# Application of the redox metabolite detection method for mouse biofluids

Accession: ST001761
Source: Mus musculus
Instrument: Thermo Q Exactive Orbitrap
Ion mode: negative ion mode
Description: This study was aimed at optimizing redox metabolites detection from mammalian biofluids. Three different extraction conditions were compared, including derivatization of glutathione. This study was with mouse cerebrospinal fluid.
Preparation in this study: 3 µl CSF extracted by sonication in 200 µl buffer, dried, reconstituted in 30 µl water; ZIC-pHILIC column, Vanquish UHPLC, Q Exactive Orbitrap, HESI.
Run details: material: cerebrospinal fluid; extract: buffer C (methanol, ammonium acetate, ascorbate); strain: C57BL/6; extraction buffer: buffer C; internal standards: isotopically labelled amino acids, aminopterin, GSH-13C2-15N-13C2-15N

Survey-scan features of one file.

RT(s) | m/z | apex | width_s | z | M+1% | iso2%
238 | 121.030 | 3.1e5 | 14 | - | - | -
240 | 94.981 | 3.0e6 | 17 | - | - | -
240 | 91.022 | 9.5e5 | 21 | - | - | -
240 | 199.171 | 5.3e5 | 407 | - | - | -
240 | 115.077 | 3.9e5 | 8 | - | - | -
244 | 89.024 | 5.1e5 | 17 | - | - | -
244 | 117.019 | 4.5e5 | 12 | - | - | -
247 | 134.047 | 8.1e5 | 9 | 1 | 6 | -
247 | 87.009 | 4.6e5 | 12 | - | - | -
249 | 129.031 | 5.5e5 | 21 | 1 | 5 | -
249 | 121.041 | 5.3e5 | 12 | - | - | -
249 | 76.970 | 2.9e5 | 53 | - | - | -
252 | 135.971 | 1.3e6 | 26 | - | - | -
252 | 117.019 | 6.5e5 | 8 | - | - | -
256 | 94.981 | 3.2e6 | 11 | - | - | -
256 | 115.076 | 3.6e5 | 17 | - | - | -
256 | 379.016 | 2.6e5 | 15 | - | - | -
258 | 218.103 | 9.7e5 | 29 | - | - | -
258 | 117.019 | 7.8e5 | 15 | 1 | 5 | -
258 | 189.004 | 7.5e5 | 26 | 1 | 7 | -
258 | 161.009 | 2.8e5 | 29 | - | - | -
259 | 89.024 | 8.0e5 | 14 | - | - | -
261 | 175.025 | 3.5e5 | 11 | - | - | -
264 | 91.022 | 8.5e5 | 11 | - | - | -
264 | 121.030 | 3.1e5 | 42 | - | - | -
265 | 135.971 | 1.2e6 | 18 | - | - | -
270 | 94.981 | 3.0e6 | 12 | - | - | -
270 | 256.236 | 3.6e5 | 352 | - | - | -
273 | 175.025 | 6.1e5 | 23 | 1 | 8 | -
274 | 287.041 | 4.4e5 | 21 | 1 | 13 | -
275 | 258.062 | 1.1e6 | 29 | 1 | 13 | -
275 | 199.025 | 3.0e5 | 69 | - | - | -
279 | 91.022 | 8.8e5 | 30 | - | - | -
285 | 135.971 | 1.1e6 | 29 | - | - | -
285 | 111.020 | 3.9e5 | 8 | - | - | -
288 | 94.981 | 3.1e6 | 8 | - | - | -
290 | 115.076 | 3.5e5 | 32 | - | - | -
293 | 413.084 | 3.6e6 | 36 | 1 | 19 | 4
294 | 94.981 | 3.0e6 | 6 | - | - | -
294 | 89.025 | 1.4e6 | 6 | - | - | -
